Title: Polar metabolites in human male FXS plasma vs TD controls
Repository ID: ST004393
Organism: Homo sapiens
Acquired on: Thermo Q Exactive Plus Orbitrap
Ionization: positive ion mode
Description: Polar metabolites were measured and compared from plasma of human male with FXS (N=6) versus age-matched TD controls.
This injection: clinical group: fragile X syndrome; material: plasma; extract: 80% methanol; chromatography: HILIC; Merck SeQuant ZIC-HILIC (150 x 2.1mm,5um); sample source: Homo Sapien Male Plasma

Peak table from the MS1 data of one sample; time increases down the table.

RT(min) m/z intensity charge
9.62 155.154 6.0e4 -
9.64 183.113 1.3e5 -
9.64 908.940 1.2e5 -
9.64 106.099 1.2e5 -
9.64 160.181 8.2e4 -
9.64 156.990 5.0e4 -
9.64 147.149 5.0e4 -
9.67 140.082 8.4e4 -
9.67 170.096 6.7e4 -
9.67 192.138 4.1e4 -
9.69 209.149 1.9e5 -
9.69 155.118 9.5e4 -
9.69 120.066 5.1e4 -
9.69 142.122 4.4e4 -
9.72 909.046 8.0e4 -
9.72 186.196 6.3e4 -
9.74 213.123 1.8e5 -
9.74 105.122 1.2e5 -
9.76 98.072 1.2e5 -
9.76 185.092 9.2e4 -
9.76 213.159 6.9e4 -
9.76 703.573 6.6e4 -
9.76 136.097 6.4e4 -
9.76 158.165 6.2e4 -
9.76 138.091 5.1e4 -
9.79 471.006 3.9e5 1
9.79 183.080 1.2e5 -
9.81 163.112 7.2e4 -
9.81 190.097 5.0e4 -
9.84 908.834 1.1e5 -
9.84 902.199 1.1e5 -
9.84 218.984 6.9e4 -
9.84 492.988 5.9e4 -
9.86 429.979 1.6e5 -
9.86 220.925 1.2e5 -
9.86 758.568 1.0e5 -
9.86 142.948 7.4e4 -
9.86 131.082 7.3e4 -
9.86 144.138 5.0e4 -
9.88 473.010 5.1e4 -
9.91 126.103 4.9e5 -
9.91 132.121 7.7e4 -
9.91 143.039 6.6e4 -
9.96 125.082 8.7e4 -
9.96 182.084 8.5e4 -
9.96 221.186 8.1e4 -
9.98 205.154 1.9e5 -
9.98 739.941 1.8e5 -
9.98 104.112 1.4e5 -
10.00 759.750 1.4e5 -
10.00 337.171 1.3e5 -
10.03 295.149 1.7e5 -
10.05 309.165 1.5e5 -
10.08 781.020 2.8e5 -
10.10 760.046 1.3e5 -
10.12 851.810 1.7e5 -
10.15 759.779 2.3e5 -
10.15 780.990 1.5e5 -
10.20 736.465 1.5e5 -
10.22 427.095 3.0e5 -
10.22 720.996 1.6e5 -
10.22 183.080 8.8e4 -
10.27 739.864 1.7e5 -
10.29 370.073 2.3e5 -
10.29 739.833 2.1e5 -
10.32 759.914 3.2e5 -
10.32 777.350 1.4e5 -
10.36 826.783 1.0e5 -
10.39 177.102 9.4e4 -
10.41 132.149 1.1e5 -
10.41 737.755 9.4e4 -
10.41 91.029 8.9e4 -
10.44 239.106 1.2e5 -
10.44 212.139 9.8e4 -
10.46 304.161 1.5e5 -
10.48 739.837 3.0e5 -
10.48 739.888 2.8e5 -
10.48 276.155 1.5e5 -
10.48 170.129 8.5e4 -
10.51 739.996 2.2e5 -
10.51 105.099 8.9e4 -
10.53 803.390 1.2e5 -
10.53 298.197 1.0e5 -
10.53 223.165 9.4e4 -
10.56 759.804 1.9e5 -
10.58 191.186 1.1e5 -
10.63 803.162 1.4e5 -
10.63 744.914 8.5e4 -
10.65 183.080 9.0e4 -
10.65 88.079 8.1e4 -
10.68 158.129 1.7e5 -
10.68 119.118 7.9e4 -
10.70 118.091 7.7e4 -
10.72 164.920 1.1e5 -
10.75 780.963 2.2e5 -
10.75 231.134 7.1e4 -
10.77 307.077 2.0e5 -
10.77 177.102 8.6e4 -
10.77 165.102 8.2e4 -
10.77 167.154 6.7e4 -
10.80 142.938 1.8e5 -
10.80 284.196 1.4e5 -
10.80 351.103 1.0e5 -
10.80 167.081 7.8e4 -
10.82 218.974 1.2e5 -
10.82 262.887 9.7e4 -
10.82 337.087 9.0e4 -
10.82 138.055 7.9e4 -
10.82 193.133 5.7e4 -
10.84 160.060 1.1e5 -
10.84 214.099 7.7e4 -
10.84 112.051 7.2e4 -
10.87 367.098 2.9e5 -
10.87 195.105 1.8e5 -
10.87 739.941 1.5e5 -
10.87 202.997 1.5e5 -
10.87 703.574 1.2e5 -
10.87 147.076 1.1e5 -
10.87 758.567 9.3e4 -
10.87 260.001 8.1e4 -
10.87 826.872 7.7e4 -
10.87 185.092 7.6e4 -
10.89 851.900 1.3e5 -
10.89 244.023 7.5e4 -
10.94 222.116 1.4e5 -
10.94 212.212 6.3e4 -
10.96 315.079 1.7e5 -
10.96 780.936 1.1e5 -
10.96 119.085 7.1e4 -
10.96 162.076 6.9e4 -
10.96 208.144 6.7e4 -
10.99 164.920 1.0e5 -
10.99 170.129 7.8e4 -
10.99 182.129 5.6e4 -
11.01 230.149 4.9e4 -
11.01 158.165 4.8e4 -
11.04 166.046 4.9e4 -
11.06 297.056 7.6e4 -
11.06 122.071 5.5e4 -
11.08 256.030 1.0e5 -
11.08 269.100 6.2e4 -
11.11 739.989 1.1e5 -
11.13 236.998 1.1e5 -
11.16 127.087 4.9e5 -
11.18 657.234 1.3e5 -
11.18 331.044 5.4e4 -
11.21 274.092 1.5e5 -
11.21 218.984 6.8e4 -
11.21 88.079 6.8e4 -
11.21 366.139 6.2e4 -
11.21 164.128 5.5e4 -
11.23 292.102 8.3e4 -
11.23 119.085 7.0e4 -
11.25 203.006 7.3e4 -
11.25 123.092 6.0e4 -
11.25 280.983 5.7e4 -
11.30 88.095 4.9e4 -
11.33 127.087 4.9e5 -
11.33 118.091 7.4e4 -
11.33 222.181 7.1e4 -
11.33 155.154 4.6e4 -
11.35 167.154 6.6e4 -
11.40 166.086 7.5e4 -
11.40 358.218 5.1e4 -
11.40 259.190 5.0e4 -
11.40 182.165 4.3e4 -
11.42 255.154 6.7e4 -
11.42 213.159 6.0e4 -
11.42 195.059 5.8e4 -
11.42 120.081 4.8e4 -
11.45 172.097 6.7e4 -
11.45 165.113 5.2e4 -
11.45 136.097 5.1e4 -
11.45 188.139 4.4e4 -
11.47 127.086 4.8e5 -
11.47 177.087 2.8e5 -
11.47 191.139 2.4e5 -
11.47 177.061 1.9e5 -
11.47 146.165 1.6e5 -
11.47 196.093 1.2e5 -
11.49 212.070 7.1e4 -
11.49 160.097 6.7e4 -
11.49 142.948 5.7e4 -
11.52 88.079 7.4e4 -
11.52 231.181 6.0e4 -
11.52 131.162 5.8e4 -
11.54 140.082 5.3e4 -
11.57 282.202 1.3e5 -
11.57 144.138 8.6e4 -
11.57 759.859 7.7e4 -
11.59 312.212 2.0e5 -
11.59 250.051 1.8e5 -
11.59 162.112 1.4e5 -
11.59 250.176 7.6e4 -
11.59 179.154 7.2e4 -
11.59 316.189 6.0e4 -
11.59 176.139 5.9e4 -
11.59 153.066 5.8e4 -
11.62 79.042 6.7e4 -
11.62 222.112 6.4e4 -
11.64 159.076 5.4e4 -
11.64 105.045 5.4e4 -
11.64 140.070 5.2e4 -
11.66 249.144 6.2e4 -
11.66 101.071 5.6e4 -
11.69 220.925 9.3e4 -
11.69 108.045 6.2e4 -
11.69 136.087 5.9e4 -
11.74 189.134 1.9e5 -
11.76 218.984 6.0e4 -
11.78 357.249 7.0e4 -
11.78 119.085 7.0e4 -
11.81 118.090 6.4e4 -
11.83 154.086 5.7e4 -
11.86 151.086 7.0e4 -
11.86 222.112 5.6e4 -
11.86 137.984 5.0e4 -
11.86 72.045 5.0e4 -
11.88 193.133 5.8e4 -
11.90 124.041 1.6e5 -
11.90 166.064 6.9e4 -
11.93 131.162 6.6e4 -
11.93 139.106 6.3e4 -
11.93 142.134 5.0e4 -
11.98 128.953 1.9e5 -
11.98 118.091 7.0e4 -
11.98 122.071 6.4e4 -
11.98 122.006 6.3e4 -
12.00 175.144 9.9e4 -
12.00 203.006 7.3e4 -
12.00 222.116 4.8e4 -
12.00 230.140 4.3e4 -
12.03 140.082 5.0e4 -
12.03 167.154 4.9e4 -
12.05 119.085 1.0e5 -
12.05 452.880 7.4e4 -
12.05 142.086 6.8e4 -
12.05 239.149 4.2e4 -
12.07 156.149 5.8e4 -
12.10 959.548 1.1e5 -
12.10 89.071 6.1e4 -
12.12 241.154 6.3e4 -
12.12 118.065 5.7e4 -
12.12 96.958 5.0e4 -
12.15 339.264 6.9e4 -
12.15 375.937 6.2e4 -
12.15 197.017 5.5e4 -
12.15 417.376 4.6e4 -
12.19 161.096 5.6e4 -
12.19 118.123 5.4e4 -
12.22 311.944 6.8e4 -
12.24 959.437 9.4e4 -
12.24 351.937 5.7e4 -
12.27 142.948 6.3e4 -
12.34 141.066 8.2e4 -
12.36 169.097 6.8e4 -
12.39 140.082 5.9e4 -
12.41 156.042 1.7e5 -
12.41 255.154 8.7e4 -
12.46 134.081 6.5e4 -
12.48 153.133 2.2e5 -
12.48 298.197 1.7e5 -
12.48 959.435 8.3e4 -
12.48 72.045 4.9e4 -
12.51 268.186 4.0e5 -
12.51 363.046 1.5e5 -
12.51 210.108 1.4e5 -
12.51 909.045 1.1e5 -
12.51 238.175 1.0e5 -
12.51 316.190 8.7e4 -
12.51 250.176 8.7e4 -
12.51 118.123 6.7e4 -
12.51 413.164 5.9e4 -
12.51 94.065 5.8e4 -
12.51 231.181 5.6e4 -
12.51 267.112 5.5e4 -
12.51 173.128 5.5e4 -
12.53 234.077 4.2e5 -
12.53 169.094 2.0e5 -
12.53 959.324 1.4e5 -
12.53 89.098 1.0e5 -
12.53 148.110 9.8e4 -
12.56 358.200 1.2e5 -
12.56 315.187 1.1e5 -
12.56 251.135 6.0e4 -
12.56 239.160 5.9e4 -
12.58 191.076 4.2e5 -
12.58 136.106 1.8e5 -
12.58 226.086 1.6e5 -
12.58 252.191 1.1e5 -
12.58 331.165 9.3e4 -
12.58 209.074 7.7e4 -
12.58 337.169 7.6e4 -
12.58 82.066 7.4e4 -
12.58 195.134 5.6e4 -
12.58 101.071 5.1e4 -
12.60 119.085 9.5e4 -
12.60 147.119 7.9e4 -
12.60 166.064 6.0e4 -
12.63 128.071 3.1e5 -
12.63 247.106 7.8e4 -
12.65 191.186 1.6e5 -
12.65 160.181 7.0e4 -
12.65 131.162 6.4e4 -
12.65 164.092 6.3e4 -
12.68 107.061 4.8e4 -
12.70 124.041 1.4e5 -
12.70 952.269 8.2e4 -
12.70 118.091 5.9e4 -
12.70 119.060 5.0e4 -
12.72 259.190 5.7e4 -
12.72 144.138 5.5e4 -
12.75 112.095 5.0e4 -
12.80 241.154 5.6e4 -
12.82 959.547 1.3e5 -
12.82 118.091 7.1e4 -
12.82 230.150 6.2e4 -
12.82 213.123 6.0e4 -
12.85 222.112 8.5e4 -
12.85 155.154 7.0e4 -
12.87 959.268 9.9e4 -
12.87 129.055 5.5e4 -
12.87 131.081 5.5e4 -
12.87 122.006 5.4e4 -
12.87 142.122 4.3e4 -
12.89 89.073 6.5e4 -
12.89 161.096 5.9e4 -
12.92 908.885 1.5e5 -
12.92 119.085 9.2e4 -
12.92 239.160 5.9e4 -
12.92 153.066 5.8e4 -
12.94 803.304 7.3e4 -
12.97 175.125 1.3e5 -
12.97 739.912 1.3e5 -
12.97 162.112 1.2e5 -
12.97 239.106 1.1e5 -
12.97 140.070 5.1e4 -
12.99 197.101 2.2e5 -
12.99 203.006 5.4e4 -
12.99 105.045 4.8e4 -
13.01 180.135 7.7e4 -
13.01 118.091 7.5e4 -
13.01 105.106 7.4e4 -
13.01 182.165 5.3e4 -
13.04 158.092 3.3e5 -
13.04 219.109 2.0e5 -
13.04 124.041 1.6e5 -
13.04 386.206 9.0e4 -
13.04 179.154 7.7e4 -
13.04 238.114 6.0e4 -
13.04 107.061 5.1e4 -
13.04 140.082 4.8e4 -
13.06 126.102 2.8e5 -
13.06 119.085 9.1e4 -
13.06 254.092 5.3e4 -
13.09 130.097 3.2e5 -
13.09 219.082 7.7e4 -
13.09 126.091 6.9e4 -
13.09 208.144 5.7e4 -
13.11 176.116 3.5e5 -
13.11 175.111 1.4e5 -
13.11 136.087 5.9e4 -
13.11 131.129 5.3e4 -
13.11 103.123 5.0e4 -
13.13 79.042 6.5e4 -
13.13 213.123 5.4e4 -
13.13 188.139 4.5e4 -
13.16 292.186 1.4e5 -
13.16 134.081 7.0e4 -
13.16 170.129 6.9e4 -
13.16 229.165 6.4e4 -
13.16 157.108 6.1e4 -
13.16 147.076 5.3e4 -
13.18 88.079 7.7e4 -
13.18 137.984 7.1e4 -
13.18 118.091 5.9e4 -
13.21 142.105 6.1e4 -
13.21 129.055 5.8e4 -
13.21 119.060 5.6e4 -
13.23 130.103 9.4e4 -
13.23 250.176 5.6e4 -
13.23 105.074 3.8e4 -
13.25 126.102 2.6e5 -
13.25 231.133 6.6e4 -
13.25 203.006 5.8e4 -
13.25 159.076 5.4e4 -
13.28 218.984 5.4e4 -
13.28 141.121 4.5e4 -
13.28 178.134 3.9e4 -
13.30 89.060 6.0e4 -
13.30 316.189 6.0e4 -
13.30 310.114 5.0e4 -
13.30 358.218 4.6e4 -
13.30 165.113 4.5e4 -
13.30 155.982 4.4e4 -
13.30 120.066 4.3e4 -
13.33 111.044 6.7e4 -
13.33 138.066 5.1e4 -
13.33 173.128 4.8e4 -
13.33 192.138 4.4e4 -
